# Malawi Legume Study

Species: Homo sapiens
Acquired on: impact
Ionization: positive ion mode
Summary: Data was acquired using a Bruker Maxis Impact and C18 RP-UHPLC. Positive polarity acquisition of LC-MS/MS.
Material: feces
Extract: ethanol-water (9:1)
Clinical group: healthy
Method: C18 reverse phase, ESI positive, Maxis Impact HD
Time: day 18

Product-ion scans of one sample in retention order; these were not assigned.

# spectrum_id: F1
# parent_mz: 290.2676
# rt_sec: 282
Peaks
290.2659 ... 100.0
242.2497 ... 18.1
166.0895 ... 14.3
159.0293 ... 14.0
257.2164 ... 12.4
178.0101 ... 11.4
118.0826 ... 11.1
255.1531 ... 10.2
272.2528 ... 10.2
174.0726 ... 9.8
175.0667 ... 9.5
288.1799 ... 8.6
212.1608 ... 7.6
224.8992 ... 7.6
273.2363 ... 7.3
168.9484 ... 6.7
242.9140 ... 6.7
261.0430 ... 6.0

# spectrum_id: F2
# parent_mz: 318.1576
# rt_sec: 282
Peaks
180.1012 ... 100.0
224.0605 ... 25.1
242.0686 ... 22.5
281.2503 ... 21.2
240.0540 ... 20.2
121.0871 ... 13.0
181.1027 ... 12.4
149.0626 ... 9.8
245.2232 ... 9.2
161.1309 ... 9.1
206.0516 ... 9.1
196.0636 ... 8.1
178.0526 ... 7.1
138.0933 ... 6.7
263.2320 ... 6.5
299.2559 ... 6.3
97.0667 ... 6.0
182.1095 ... 5.9

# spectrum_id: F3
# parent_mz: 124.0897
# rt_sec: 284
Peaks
84.9599 ... 100.0
121.0987 ... 53.7
81.0675 ... 43.9

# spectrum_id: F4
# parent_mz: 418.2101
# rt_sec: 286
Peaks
289.1566 ... 100.0
130.0644 ... 57.2
290.1563 ... 19.8
247.0544 ... 14.1
255.2171 ... 13.8
131.0705 ... 12.9
416.2392 ... 12.9
289.1215 ... 12.6
346.6503 ... 12.3
89.1100 ... 12.0
273.1654 ... 12.0
267.0430 ... 11.6
274.1405 ... 11.6
399.3176 ... 11.6
187.0249 ... 11.3
214.0766 ... 11.3
315.9832 ... 11.0
374.9943 ... 11.0

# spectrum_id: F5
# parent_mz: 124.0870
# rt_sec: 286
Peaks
124.0853 ... 100.0
83.0649 ... 10.2
115.9635 ... 4.7
83.0509 ... 3.6
122.0663 ... 3.4

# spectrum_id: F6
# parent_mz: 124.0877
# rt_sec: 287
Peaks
124.0866 ... 100.0
84.0423 ... 8.6
112.0335 ... 4.0
84.9452 ... 2.9
82.0660 ... 2.6

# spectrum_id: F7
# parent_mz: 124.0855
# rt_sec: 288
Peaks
124.0869 ... 100.0
84.0482 ... 7.9
105.0762 ... 7.9
84.9527 ... 4.6

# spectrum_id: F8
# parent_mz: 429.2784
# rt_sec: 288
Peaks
429.2780 ... 100.0
185.1344 ... 14.0
320.1038 ... 11.4
141.9968 ... 10.2
250.8787 ... 9.8
331.1118 ... 9.5
155.0877 ... 9.2
141.0643 ... 8.9
145.9436 ... 8.9
283.2490 ... 8.9
150.1430 ... 8.6
227.1198 ... 8.6
151.1052 ... 8.3
118.9584 ... 7.9
207.0551 ... 7.6
283.1559 ... 7.6
413.3099 ... 7.6
200.2333 ... 7.3

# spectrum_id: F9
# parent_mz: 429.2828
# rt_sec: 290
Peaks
429.2796 ... 100.0
413.3040 ... 49.3
245.1891 ... 13.2
137.1335 ... 9.1
105.0694 ... 8.8
387.1649 ... 8.8
239.1807 ... 8.5
288.1240 ... 8.5
363.1953 ... 8.5
162.0069 ... 8.2
167.0884 ... 8.2
193.0045 ... 8.2
322.0863 ... 8.2
109.1028 ... 7.9
198.1341 ... 7.9
168.0409 ... 7.6
409.7268 ... 7.6
411.3032 ... 7.6

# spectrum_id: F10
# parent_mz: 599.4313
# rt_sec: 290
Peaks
180.1029 ... 100.0
305.1873 ... 47.5
175.1328 ... 26.3
596.3510 ... 18.7
181.1048 ... 18.3
303.1709 ... 17.0
304.1754 ... 14.2
233.1752 ... 11.9
306.1937 ... 10.3
599.4308 ... 10.2
471.2635 ... 9.5
597.3516 ... 9.5
126.0914 ... 8.5
597.3186 ... 7.7
109.1046 ... 7.2
349.2516 ... 6.1
346.1836 ... 5.9
117.0919 ... 5.7

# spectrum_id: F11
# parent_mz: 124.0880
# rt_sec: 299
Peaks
124.0863 ... 100.0
80.0472 ... 3.3

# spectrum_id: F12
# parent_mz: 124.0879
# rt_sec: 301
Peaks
124.0876 ... 100.0
118.0345 ... 7.9
113.9640 ... 2.9
